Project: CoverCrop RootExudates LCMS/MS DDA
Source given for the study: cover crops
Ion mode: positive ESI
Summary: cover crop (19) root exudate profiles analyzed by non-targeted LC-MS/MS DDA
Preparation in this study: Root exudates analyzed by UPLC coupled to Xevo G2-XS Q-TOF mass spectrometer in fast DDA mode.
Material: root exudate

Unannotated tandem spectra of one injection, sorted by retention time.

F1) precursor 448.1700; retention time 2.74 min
#Mass | abundance
259.120 | 999
260.122 | 97
260.131 | 30
284.114 | 505
285.115 | 39
301.141 | 229
319.158 | 44
402.229 | 30
406.174 | 294
407.175 | 101

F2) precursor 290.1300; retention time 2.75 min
#Mass | abundance
96.045 | 316
96.054 | 68
111.044 | 907
126.062 | 60
128.071 | 767
172.060 | 999
254.140 | 370
255.148 | 54
272.149 | 754
272.167 | 97

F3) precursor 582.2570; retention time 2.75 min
#Mass | abundance
178.123 | 320
226.144 | 378
228.168 | 306
244.158 | 999
262.160 | 202
262.171 | 381
546.260 | 225
564.262 | 439
564.282 | 506
565.271 | 346

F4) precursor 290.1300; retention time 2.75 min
#Mass | abundance
96.043 | 234
111.044 | 799
112.048 | 116
128.071 | 502
128.078 | 260
144.045 | 177
172.062 | 999
254.138 | 362
272.152 | 826
273.150 | 107

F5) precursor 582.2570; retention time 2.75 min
#Mass | abundance
178.125 | 405
222.155 | 305
226.153 | 84
227.164 | 93
244.156 | 999
245.155 | 128
262.170 | 901
388.200 | 169
564.267 | 836
565.272 | 236

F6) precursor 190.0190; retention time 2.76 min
#Mass | abundance
89.041 | 27
116.045 | 101
116.052 | 229
116.060 | 37
117.054 | 39
135.034 | 25
144.044 | 999
145.048 | 66

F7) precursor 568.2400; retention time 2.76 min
#Mass | abundance
242.140 | 81
270.111 | 23
388.197 | 87
550.250 | 999
551.238 | 62
551.258 | 186

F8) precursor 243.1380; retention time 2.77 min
#Mass | abundance
112.112 | 125
116.071 | 242
127.079 | 158
139.066 | 195
139.074 | 999
143.081 | 245
151.129 | 126
186.098 | 125
186.175 | 176
225.160 | 396

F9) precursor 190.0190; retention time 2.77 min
#Mass | abundance
89.038 | 57
89.045 | 33
116.050 | 360
120.086 | 27
135.029 | 49
135.036 | 40
144.044 | 999
145.044 | 153
162.054 | 31
176.069 | 50

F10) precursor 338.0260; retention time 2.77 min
#Mass | abundance
100.113 | 790
120.090 | 104
146.059 | 106
172.032 | 380
172.042 | 999
173.036 | 132
177.064 | 168
190.055 | 208
208.112 | 108
274.076 | 126

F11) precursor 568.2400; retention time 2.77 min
#Mass | abundance
242.141 | 106
245.055 | 21
388.198 | 86
550.249 | 999
551.240 | 61
551.261 | 87

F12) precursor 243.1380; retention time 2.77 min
#Mass | abundance
71.061 | 194
90.063 | 237
99.046 | 206
116.072 | 287
117.072 | 200
139.075 | 999
143.079 | 896
161.092 | 184
225.156 | 212
228.127 | 221

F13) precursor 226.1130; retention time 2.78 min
#Mass | abundance
58.027 | 23
81.033 | 22
86.025 | 106
96.080 | 39
98.061 | 58
126.056 | 443
144.066 | 999
145.068 | 33
191.002 | 33
208.135 | 37

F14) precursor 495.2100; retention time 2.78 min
#Mass | abundance
217.099 | 28
233.102 | 37
315.172 | 229
315.191 | 48
316.174 | 33
334.188 | 29
415.222 | 22
477.225 | 999
478.228 | 313

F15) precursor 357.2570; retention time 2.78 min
#Mass | abundance
100.110 | 170
100.117 | 115
113.074 | 127
114.092 | 422
196.176 | 169
209.163 | 134
213.201 | 999
227.176 | 152
322.251 | 401
340.264 | 451

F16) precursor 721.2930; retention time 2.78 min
#Mass | abundance
162.071 | 50
193.141 | 70
253.157 | 679
253.174 | 121
415.209 | 999
416.216 | 224
506.731 | 64
559.266 | 63
704.097 | 186
704.311 | 61

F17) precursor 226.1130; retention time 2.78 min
#Mass | abundance
80.049 | 24
83.086 | 39
86.023 | 87
96.086 | 22
98.061 | 44
114.088 | 22
126.055 | 491
127.062 | 20
144.066 | 999

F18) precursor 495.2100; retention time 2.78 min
#Mass | abundance
115.127 | 23
251.106 | 25
315.170 | 247
315.193 | 28
316.180 | 31
317.189 | 31
333.182 | 43
399.023 | 22
477.224 | 999
478.229 | 305

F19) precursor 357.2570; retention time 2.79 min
#Mass | abundance
100.113 | 543
100.120 | 357
114.091 | 429
196.171 | 285
213.194 | 999
213.205 | 427
214.205 | 311
230.224 | 559
322.249 | 752
340.265 | 462

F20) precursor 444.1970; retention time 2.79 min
#Mass | abundance
137.060 | 999
138.061 | 48
179.072 | 186
203.079 | 65
214.033 | 52
223.096 | 650
224.096 | 150
264.099 | 50
299.110 | 194
408.044 | 51

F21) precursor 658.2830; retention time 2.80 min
#Mass | abundance
213.123 | 34
320.058 | 56
377.133 | 24
401.106 | 30
496.203 | 30
496.243 | 999
496.270 | 134
497.251 | 519
552.120 | 28
618.275 | 27

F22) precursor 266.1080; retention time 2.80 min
#Mass | abundance
122.062 | 999
158.126 | 67
161.034 | 67
163.042 | 244
166.021 | 72
185.063 | 83
203.164 | 67
207.068 | 233
207.085 | 92
248.127 | 68

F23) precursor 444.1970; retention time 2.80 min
#Mass | abundance
137.060 | 999
137.066 | 280
157.110 | 189
179.068 | 366
183.122 | 186
219.084 | 189
223.100 | 669
224.101 | 243
299.110 | 208
398.171 | 184

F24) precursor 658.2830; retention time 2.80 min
#Mass | abundance
158.063 | 29
203.114 | 42
215.148 | 25
266.094 | 28
318.100 | 23
330.108 | 23
496.242 | 999
496.260 | 295
497.251 | 268
650.268 | 23

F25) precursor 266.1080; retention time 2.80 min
#Mass | abundance
116.112 | 71
120.045 | 62
122.061 | 999
128.058 | 70
148.043 | 194
162.998 | 70
163.036 | 138
174.060 | 62
203.025 | 60
207.064 | 121

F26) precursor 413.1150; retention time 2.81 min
#Mass | abundance
102.060 | 25
119.037 | 38
120.067 | 96
136.062 | 994
137.067 | 42
162.043 | 999
163.042 | 52
281.096 | 122
281.110 | 97
282.102 | 53

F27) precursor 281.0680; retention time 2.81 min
#Mass | abundance
113.017 | 48
119.035 | 109
134.061 | 44
136.062 | 999
137.066 | 49
147.021 | 45
152.077 | 50
160.043 | 80
162.040 | 332
163.048 | 61

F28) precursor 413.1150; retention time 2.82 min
#Mass | abundance
119.046 | 34
120.068 | 69
136.062 | 999
137.060 | 25
162.042 | 839
163.041 | 25
281.102 | 257
282.103 | 27

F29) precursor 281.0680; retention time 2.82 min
#Mass | abundance
112.124 | 85
114.015 | 71
119.032 | 92
119.041 | 117
134.065 | 59
136.061 | 999
136.067 | 633
137.066 | 141
142.024 | 70
162.043 | 643

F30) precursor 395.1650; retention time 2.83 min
#Mass | abundance
109.087 | 173
114.105 | 193
175.043 | 177
177.055 | 220
219.064 | 672
233.049 | 173
265.072 | 999
266.075 | 169
306.170 | 171
307.181 | 224

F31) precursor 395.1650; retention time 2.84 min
#Mass | abundance
114.106 | 88
131.129 | 100
175.038 | 118
219.066 | 479
265.072 | 999
305.159 | 99
305.173 | 85
306.168 | 135
307.178 | 100
378.163 | 89

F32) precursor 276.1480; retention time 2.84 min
#Mass | abundance
81.035 | 88
97.029 | 49
108.045 | 999
109.048 | 45
140.070 | 177
140.077 | 69
222.150 | 158
240.160 | 560
241.162 | 51
258.171 | 237

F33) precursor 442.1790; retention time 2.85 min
#Mass | abundance
133.107 | 79
189.045 | 74
198.076 | 999
198.087 | 305
199.084 | 63
277.088 | 62
277.100 | 78
360.130 | 250
361.133 | 50
424.030 | 53

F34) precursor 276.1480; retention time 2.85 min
#Mass | abundance
81.032 | 44
81.037 | 138
83.085 | 41
108.045 | 999
140.071 | 221
158.084 | 43
222.150 | 180
231.080 | 42
240.159 | 568
258.169 | 207

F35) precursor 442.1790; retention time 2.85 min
#Mass | abundance
113.066 | 59
198.076 | 999
199.077 | 79
256.108 | 56
289.039 | 51
328.144 | 49
335.029 | 55
360.123 | 145
360.142 | 55
380.174 | 42

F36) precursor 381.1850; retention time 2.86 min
#Mass | abundance
115.104 | 92
145.029 | 89
177.053 | 901
177.067 | 280
219.067 | 541
251.091 | 999
251.108 | 173
252.094 | 164
299.095 | 87
321.176 | 93

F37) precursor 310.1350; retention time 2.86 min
#Mass | abundance
124.111 | 45
127.071 | 85
127.081 | 94
147.053 | 64
175.038 | 165
207.065 | 203
231.116 | 82
236.071 | 66
251.092 | 999
264.051 | 37

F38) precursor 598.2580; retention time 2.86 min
#Mass | abundance
155.126 | 174
172.145 | 260
265.085 | 237
265.098 | 138
301.157 | 161
364.118 | 89
436.213 | 747
436.228 | 999
437.215 | 121
437.228 | 326

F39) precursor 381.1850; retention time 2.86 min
#Mass | abundance
114.111 | 137
172.135 | 158
177.056 | 999
219.069 | 407
251.080 | 127
251.095 | 393
281.081 | 137
302.054 | 127
322.168 | 271
338.162 | 125

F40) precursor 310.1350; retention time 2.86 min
#Mass | abundance
124.114 | 82
149.043 | 41
175.038 | 127
175.047 | 75
207.068 | 166
207.078 | 41
231.118 | 61
251.093 | 999
252.094 | 106
252.106 | 87

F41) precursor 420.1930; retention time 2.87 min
#Mass | abundance
127.040 | 461
127.046 | 358
159.066 | 326
178.131 | 677
226.136 | 286
226.144 | 896
228.162 | 302
244.154 | 364
259.157 | 320
402.210 | 999

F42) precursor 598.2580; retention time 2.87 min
#Mass | abundance
172.143 | 315
172.154 | 74
187.047 | 121
256.108 | 68
265.086 | 455
265.096 | 125
301.155 | 192
436.225 | 999
437.209 | 67
437.231 | 400

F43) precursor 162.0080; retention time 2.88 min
#Mass | abundance
101.036 | 275
101.043 | 552
108.022 | 999
117.060 | 675
118.063 | 334
118.070 | 287
128.050 | 924
129.056 | 446
130.060 | 330
135.027 | 218

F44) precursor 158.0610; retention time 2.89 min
#Mass | abundance
91.056 | 214
91.064 | 79
115.052 | 437
115.059 | 724
116.052 | 84
116.066 | 92
117.068 | 174
130.064 | 125
142.064 | 330
143.073 | 999

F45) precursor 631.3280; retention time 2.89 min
#Mass | abundance
162.039 | 73
244.160 | 75
406.211 | 144
458.241 | 693
459.238 | 138
464.043 | 80
514.243 | 74
532.255 | 92
613.334 | 999
614.333 | 332

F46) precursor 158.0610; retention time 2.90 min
#Mass | abundance
91.052 | 70
98.071 | 38
115.054 | 785
130.063 | 64
130.077 | 40
140.052 | 87
142.067 | 166
143.073 | 999
144.074 | 160
156.081 | 80

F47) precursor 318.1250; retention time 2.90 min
#Mass | abundance
60.060 | 22
70.067 | 21
114.101 | 30
116.071 | 65
116.078 | 26
130.094 | 23
144.045 | 999
145.050 | 87
158.094 | 116
175.119 | 210

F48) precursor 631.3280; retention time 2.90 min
#Mass | abundance
162.038 | 94
208.131 | 123
231.015 | 96
381.100 | 98
406.212 | 324
458.239 | 815
597.005 | 170
613.336 | 999
614.068 | 101
614.335 | 156

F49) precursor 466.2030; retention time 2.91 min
#Mass | abundance
108.042 | 259
108.053 | 196
140.072 | 242
222.147 | 697
222.156 | 603
240.156 | 412
258.168 | 999
430.208 | 333
448.227 | 446
466.200 | 181

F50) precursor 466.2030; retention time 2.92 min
#Mass | abundance
108.039 | 136
140.069 | 182
222.145 | 243
226.145 | 129
240.154 | 145
258.175 | 999
286.156 | 166
341.121 | 124
430.222 | 118
448.218 | 220

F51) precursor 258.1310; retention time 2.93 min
#Mass | abundance
114.092 | 259
115.044 | 121
130.952 | 141
158.060 | 169
202.974 | 118
213.065 | 999
214.148 | 173
217.045 | 126
219.042 | 121
230.092 | 218

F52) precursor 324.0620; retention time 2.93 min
#Mass | abundance
118.068 | 189
128.047 | 152
162.037 | 999
193.050 | 299
195.111 | 118
198.048 | 246
207.084 | 139
231.071 | 121
279.075 | 121
279.126 | 220

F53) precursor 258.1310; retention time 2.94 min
#Mass | abundance
84.088 | 270
112.113 | 420
114.090 | 362
141.106 | 174
143.033 | 171
158.065 | 177
185.069 | 549
213.057 | 300
213.067 | 999
214.153 | 173

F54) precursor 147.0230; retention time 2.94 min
#Mass | abundance
92.050 | 999
101.048 | 144
102.030 | 179
118.070 | 96
120.049 | 162
120.081 | 159
129.048 | 166
132.065 | 125
132.080 | 100
133.052 | 96

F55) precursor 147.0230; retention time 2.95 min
#Mass | abundance
77.039 | 225
91.052 | 115
92.049 | 999
102.034 | 247
105.062 | 142
120.042 | 345
130.026 | 203
130.037 | 432
132.088 | 227
133.065 | 115

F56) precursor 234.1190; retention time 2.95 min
#Mass | abundance
71.033 | 59
120.958 | 48
147.047 | 60
152.065 | 220
152.073 | 999
152.082 | 215
153.056 | 49
153.067 | 61
153.074 | 53
153.081 | 65

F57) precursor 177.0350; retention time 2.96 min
#Mass | abundance
96.045 | 62
107.038 | 43
108.021 | 164
134.048 | 328
135.032 | 720
136.036 | 47
148.040 | 34
160.040 | 36
162.042 | 999
163.045 | 63

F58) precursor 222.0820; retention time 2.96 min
#Mass | abundance
94.030 | 48
96.048 | 67
121.087 | 277
121.098 | 52
122.092 | 37
134.094 | 72
134.102 | 69
140.035 | 999
141.039 | 40
148.112 | 120

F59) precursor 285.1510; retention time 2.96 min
#Mass | abundance
177.135 | 153
177.143 | 236
191.152 | 115
219.152 | 307
221.167 | 369
237.159 | 330
249.160 | 999
249.180 | 181
250.164 | 190
267.178 | 290

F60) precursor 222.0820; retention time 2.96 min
#Mass | abundance
96.043 | 186
108.078 | 86
108.082 | 135
121.087 | 492
133.022 | 88
134.095 | 197
134.105 | 145
140.029 | 504
140.036 | 999
148.114 | 137
